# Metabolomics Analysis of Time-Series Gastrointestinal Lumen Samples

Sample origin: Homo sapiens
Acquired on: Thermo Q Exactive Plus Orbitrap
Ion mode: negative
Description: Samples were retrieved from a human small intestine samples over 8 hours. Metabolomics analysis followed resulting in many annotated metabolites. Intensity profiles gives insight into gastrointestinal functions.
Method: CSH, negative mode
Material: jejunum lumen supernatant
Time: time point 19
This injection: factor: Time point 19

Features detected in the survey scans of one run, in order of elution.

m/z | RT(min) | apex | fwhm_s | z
213.1356 | 6.59 | 1.4e5 | 9 | -
409.2435 | 6.59 | 1.1e5 | 3 | -
119.9454 | 6.59 | 6.0e4 | 10 | -
623.5714 | 6.60 | 2.0e5 | 5 | 1
370.8674 | 6.60 | 1.2e5 | 2 | -
626.5462 | 6.60 | 6.2e4 | 4 | -
446.2225 | 6.60 | 5.6e4 | 3 | -
530.4645 | 6.62 | 4.5e5 | 4 | -
599.5273 | 6.62 | 3.1e5 | 4 | 1
334.1056 | 6.62 | 9.7e4 | 9 | -
565.4380 | 6.62 | 1.3e5 | 2 | -
486.8989 | 6.62 | 1.3e5 | 4 | -
215.0813 | 6.64 | 1.2e5 | 7 | -
359.1521 | 6.64 | 1.1e5 | 5 | -
391.3024 | 6.64 | 7.0e4 | 5 | -
212.0960 | 6.64 | 2.1e5 | 19 | -
577.4132 | 6.64 | 1.5e5 | 2 | -
507.3726 | 6.64 | 1.3e5 | 2 | -
445.3525 | 6.64 | 1.1e5 | 3 | -
345.0143 | 6.64 | 1.0e5 | 6 | -
236.9703 | 6.65 | 1.4e5 | 2 | -
344.9293 | 6.66 | 1.3e5 | 5 | -
496.8889 | 6.66 | 6.0e4 | 3 | -
135.0343 | 6.67 | 2.4e5 | 4 | -
300.9111 | 6.67 | 1.1e5 | 7 | -
146.0233 | 6.67 | 9.5e4 | 5 | -
213.0146 | 6.68 | 5.8e4 | 16 | -
240.9444 | 6.69 | 1.1e5 | 2 | -
140.9845 | 6.69 | 8.9e4 | 9 | -
139.0054 | 6.70 | 3.7e5 | 2 | -
394.2866 | 6.70 | 5.9e4 | 9 | -
212.0517 | 6.70 | 2.7e5 | 16 | -
508.3482 | 6.70 | 6.1e4 | 10 | -
118.9680 | 6.71 | 8.1e4 | 6 | -
213.0200 | 6.72 | 1.4e5 | 5 | -
264.0157 | 6.72 | 8.2e4 | 8 | -
269.0877 | 6.72 | 6.3e4 | 2 | -
391.3024 | 6.72 | 6.3e4 | 3 | -
305.0584 | 6.72 | 6.0e4 | 4 | -
232.9781 | 6.74 | 1.7e5 | 9 | -
611.5035 | 6.74 | 1.1e5 | 4 | -
114.9347 | 6.74 | 1.0e5 | 6 | -
440.9474 | 6.75 | 1.3e5 | 2 | -
213.0225 | 6.77 | 1.5e5 | 2 | -
213.1360 | 6.77 | 1.5e5 | 9 | -
201.0242 | 6.77 | 1.2e5 | 4 | -
409.2435 | 6.77 | 1.1e5 | 6 | -
137.0258 | 6.78 | 1.1e5 | 1 | -
264.0157 | 6.78 | 6.0e4 | 3 | -
118.9680 | 6.79 | 6.3e4 | 3 | -
334.1057 | 6.80 | 1.2e5 | 7 | -
116.0238 | 6.80 | 6.1e4 | 19 | -
135.0343 | 6.82 | 2.3e5 | 9 | -
291.0426 | 6.82 | 5.6e4 | 4 | -
568.4381 | 6.83 | 3.9e5 | 5 | -
298.1291 | 6.83 | 2.2e5 | 6 | -
439.2822 | 6.83 | 2.1e5 | 5 | -
529.2303 | 6.83 | 1.5e5 | 5 | -
129.0905 | 6.83 | 6.6e4 | 13 | -
156.9959 | 6.83 | 6.5e4 | 10 | -
481.3288 | 6.83 | 4.7e5 | 8 | 1
449.3109 | 6.83 | 3.8e5 | 5 | -
212.0992 | 6.83 | 2.1e5 | 10 | -
577.4133 | 6.83 | 1.7e5 | 6 | -
445.3522 | 6.83 | 1.5e5 | 2 | -
316.1031 | 6.83 | 1.5e5 | 6 | -
394.2617 | 6.83 | 1.3e5 | 2 | -
441.2792 | 6.83 | 7.5e4 | 3 | -
496.8888 | 6.83 | 6.7e4 | 4 | -
508.9352 | 6.83 | 6.4e4 | 4 | -
404.9509 | 6.83 | 5.8e4 | 4 | -
419.3185 | 6.84 | 2.7e5 | 7 | -
311.1677 | 6.84 | 2.1e5 | 8 | -
256.0822 | 6.84 | 1.4e5 | 2 | -
379.2673 | 6.84 | 7.0e4 | 7 | -
412.9165 | 6.84 | 6.7e4 | 2 | -
465.3245 | 6.84 | 6.5e4 | 4 | -
382.9140 | 6.85 | 1.4e5 | 4 | -
434.3373 | 6.85 | 1.4e5 | 8 | -
287.9935 | 6.85 | 1.3e5 | 5 | -
227.2007 | 6.85 | 1.3e5 | 14 | -
464.3290 | 6.85 | 4.0e5 | 8 | -
507.3718 | 6.85 | 2.8e5 | 2 | -
132.3682 | 6.85 | 2.5e5 | 4 | -
135.0344 | 6.85 | 2.4e5 | 8 | -
529.6806 | 6.85 | 2.1e5 | 4 | -
619.4596 | 6.85 | 1.8e5 | 3 | 1
132.6160 | 6.85 | 1.8e5 | 4 | -
344.1343 | 6.85 | 1.7e5 | 6 | -
508.3479 | 6.85 | 1.6e5 | 2 | -
529.2464 | 6.85 | 1.1e5 | 3 | -
235.9723 | 6.85 | 7.2e4 | 15 | -
448.9955 | 6.85 | 6.1e4 | 5 | -
212.0548 | 6.86 | 4.4e5 | 25 | -
132.6189 | 6.86 | 7.6e4 | 4 | -
269.0877 | 6.86 | 6.5e4 | 6 | -
139.0054 | 6.87 | 3.6e5 | 15 | -
578.4147 | 6.87 | 8.0e4 | 5 | -
394.2869 | 6.87 | 7.7e4 | 4 | -
383.1736 | 6.87 | 7.6e4 | 11 | -
